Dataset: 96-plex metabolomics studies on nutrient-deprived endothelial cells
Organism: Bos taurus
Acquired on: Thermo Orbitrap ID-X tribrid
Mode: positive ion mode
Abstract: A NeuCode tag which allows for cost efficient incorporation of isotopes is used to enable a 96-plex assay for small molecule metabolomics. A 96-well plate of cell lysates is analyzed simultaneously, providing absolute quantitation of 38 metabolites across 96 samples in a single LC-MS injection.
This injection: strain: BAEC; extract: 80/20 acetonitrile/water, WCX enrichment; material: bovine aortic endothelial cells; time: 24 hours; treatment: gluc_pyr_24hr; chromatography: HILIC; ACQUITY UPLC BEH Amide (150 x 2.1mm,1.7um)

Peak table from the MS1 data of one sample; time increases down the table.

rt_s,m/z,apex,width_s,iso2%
1326,226.273,1.4e5,3,-
1327,222.260,2.9e5,10,-
1327,230.317,1.3e5,10,-
1328,224.266,1.3e5,17,-
1328,224.280,1.2e5,3,-
1328,223.267,1.2e5,11,-
1329,228.316,2.5e5,3,-
1329,229.294,1.2e5,7,-
1329,229.286,1.1e5,24,-
1329,226.303,2.4e5,13,-
1330,222.264,2.7e5,7,-
1330,221.319,2.1e5,17,-
1330,221.317,1.3e5,14,-
1330,223.251,1.2e5,8,-
1331,222.251,2.6e5,9,-
1331,226.267,2.4e5,8,-
1331,221.248,1.6e5,2,-
1331,230.280,1.5e5,21,-
1332,228.316,2.4e5,15,-
1332,223.245,1.5e5,8,-
1333,230.317,1.3e5,7,-
1333,223.222,1.1e5,11,-
1333,229.294,1.0e5,17,-
1333,221.247,9.6e4,3,-
1333,228.264,1.5e5,16,-
1333,223.318,1.3e5,5,-
1333,223.264,1.2e5,5,-
1334,226.303,2.4e5,5,-
1334,226.282,1.9e5,7,-
1334,225.270,1.5e5,3,-
1334,228.266,1.3e5,10,-
1335,226.255,1.0e5,15,-
1335,226.250,9.7e4,9,-
1335,224.251,1.8e5,15,-
1336,230.286,1.9e5,10,-
1336,230.289,1.7e5,38,-
1336,228.267,1.4e5,16,-
1336,225.269,1.3e5,3,-
1336,222.216,9.6e4,10,-
1337,220.311,4.4e5,16,-
